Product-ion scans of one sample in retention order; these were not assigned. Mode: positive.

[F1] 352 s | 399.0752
56.9655,21
84.9600,9
95.0494,3
105.0337,67
149.0596,58
160.9908,2
179.0012,17
197.0120,83
202.0171,3
215.0225,24
220.0278,12
238.0381,3
267.0533,11
285.0635,4
371.0794,21
389.0892,3
399.0745,100

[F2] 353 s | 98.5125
56.9655,100

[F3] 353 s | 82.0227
56.9655,100
69.9709,6
79.0184,9

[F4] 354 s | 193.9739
58.0658,24
107.0494,22
135.0440,100

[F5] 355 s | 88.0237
60.0450,6
69.9536,53
70.0657,100
71.0133,29

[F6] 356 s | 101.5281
56.9655,100
59.0610,4
70.0131,15
79.0183,47
88.0235,16

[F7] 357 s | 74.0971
56.0502,14
57.0342,8
63.0894,1
74.0970,100

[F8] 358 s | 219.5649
53.0392,6
56.9655,18
95.0494,13
105.0338,100
106.0370,6
163.0276,6
179.0016,5
187.0278,5
197.0121,27
215.0223,10

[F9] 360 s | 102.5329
56.9655,100
70.0131,13
79.0184,35
88.0235,22

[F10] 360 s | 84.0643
56.0502,100
71.0569,10
71.8798,4
79.9395,5

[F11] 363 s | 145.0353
60.9871,3
62.9297,7
78.9976,7
84.9598,3
97.0080,15
103.9558,2
104.0090,3
121.9662,15
122.0193,100
140.0297,3
145.0352,20

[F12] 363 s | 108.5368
56.9655,18
67.0548,18
86.0068,100
93.9167,8
95.0314,8

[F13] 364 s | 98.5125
56.9655,100
57.0454,3

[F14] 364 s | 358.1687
56.9655,7
263.1314,6
281.1430,6
291.1269,2
317.1410,24
326.1468,17
335.1523,100
337.6548,8
338.1553,3
346.6602,3
353.1625,21
358.1689,25

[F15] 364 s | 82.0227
56.9655,100
59.1068,5
67.5107,10
69.7467,63
80.4334,7

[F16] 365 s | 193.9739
58.0658,25
107.0494,19
135.0440,100
176.0700,2

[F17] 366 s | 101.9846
56.9655,100
70.0131,12
79.0183,41
88.0235,21

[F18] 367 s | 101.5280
56.9655,100
59.0610,4
70.0131,15
79.0183,47
88.0235,19

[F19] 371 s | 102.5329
56.9655,100
70.0131,10
79.0184,41
88.0236,17

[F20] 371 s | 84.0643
56.0502,100
64.8887,5
67.0545,5

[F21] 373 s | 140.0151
56.9655,25
57.9354,7
73.0440,3
74.0969,100
114.0893,8
116.9721,20

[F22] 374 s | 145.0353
60.9870,4
62.9297,10
78.9976,6
84.9602,3
97.0079,14
103.9560,2
104.0089,3
120.0237,3
121.9662,19
122.0193,100
140.0299,3
145.0351,25

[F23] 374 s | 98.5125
56.9655,100
57.0452,4

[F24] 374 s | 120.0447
74.0608,6
80.0963,6
92.0499,10
102.0915,100
120.0447,7

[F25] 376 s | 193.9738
58.0658,26
107.0494,19
135.0440,100
176.0704,4

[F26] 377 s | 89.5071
61.0291,8
68.7168,6
71.4301,13
72.0451,13
72.0813,100
78.7715,5

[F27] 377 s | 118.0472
55.0550,9
58.0658,96
59.0736,100
72.0813,82

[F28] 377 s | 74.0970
56.0502,12
57.0342,7
74.0970,100

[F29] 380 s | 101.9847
56.9655,100
70.0131,14
79.0184,45
88.0236,26

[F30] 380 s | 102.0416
56.9655,100
70.0131,13
79.0184,41
88.0235,24

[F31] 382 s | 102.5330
56.9655,100
70.0130,9
79.0184,46
88.0236,18

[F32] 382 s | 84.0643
56.0502,100

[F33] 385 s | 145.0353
60.9871,3
62.9297,11
78.9975,5
84.9601,3
97.0079,13
103.9558,2
104.0088,4
120.0236,3
121.9662,22
122.0193,100
140.0298,3
145.0352,23

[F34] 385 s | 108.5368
56.9655,12
67.0548,21
80.0497,11
86.0069,100

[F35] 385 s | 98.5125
56.9655,100
57.0454,5

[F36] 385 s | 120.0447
59.9967,7
66.8810,7
71.0689,6
71.0724,16
85.0372,7
92.0498,8
102.0917,100
107.8827,6
120.0441,7

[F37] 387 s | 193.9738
58.0658,24
107.0493,18
135.0440,100
152.9471,3

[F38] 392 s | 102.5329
56.9655,100
70.0131,4
79.0183,35
88.0235,20

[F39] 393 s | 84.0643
56.0502,100

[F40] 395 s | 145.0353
60.9872,4
62.9297,14
78.9974,8
84.9602,4
97.0080,13
103.9561,3
104.0090,5
120.0239,3
121.9662,34
122.0193,100
140.0299,4
145.0352,27

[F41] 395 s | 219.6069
56.9655,100
57.0706,63
81.0706,3
97.9917,5
121.1008,3
126.0332,4
133.1013,3
135.0384,13
155.0726,3
164.0780,21
173.0822,6
175.1118,13
176.0775,26
185.0830,39
186.0400,3
187.0939,3
189.1633,4
194.0878,20
199.0943,5
203.1433,4
203.1794,4
204.1323,3
208.0989,32

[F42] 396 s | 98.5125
56.9655,100

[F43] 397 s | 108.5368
67.0548,33
81.0702,14
86.0069,100
95.0318,9

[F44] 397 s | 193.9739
58.0658,27
107.0494,21
135.0441,100
152.9474,3
170.9575,3
176.0701,4

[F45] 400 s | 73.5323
50.3296,15
54.9438,20
56.0503,100
57.0342,70
60.2244,17
68.7040,19
70.2130,17
71.1235,18

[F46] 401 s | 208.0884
56.9655,3
84.9601,100
102.9705,16
120.9809,4
125.9862,17
143.9967,23
167.0127,8
184.9693,3

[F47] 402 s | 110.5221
56.9655,9
60.0451,5
69.0453,7
72.9376,4
77.9992,9
79.0185,3
83.0609,3
87.0044,100
88.0046,23
88.0235,13
90.9479,5
96.0097,18
97.0098,13
97.0286,3
99.0139,8

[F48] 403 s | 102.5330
56.9655,100
70.0132,8
79.0183,39
88.0235,19

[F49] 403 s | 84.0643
56.0502,100
59.9210,7

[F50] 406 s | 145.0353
60.9872,4
62.9297,19
78.9976,8
84.9602,3
97.0079,14
103.9560,5
104.0089,4
120.0239,4
121.9662,45
122.0193,100
140.0293,2
145.0352,26

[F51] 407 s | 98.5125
56.9655,100
57.0454,3

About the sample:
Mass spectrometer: Q Exactive Plus
Study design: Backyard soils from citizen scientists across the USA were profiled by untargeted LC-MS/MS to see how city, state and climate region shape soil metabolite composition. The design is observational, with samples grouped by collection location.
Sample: method: C18 reverse phase, positive mode, Q Exactive Plus; state: NC; material: backyard soil; extract: methanol/dichloromethane/ethyl acetate/acetonitrile 1:1:1:1; setting: city: Wilmington
Project: Universtiy of Oklahoma USA soils 2019
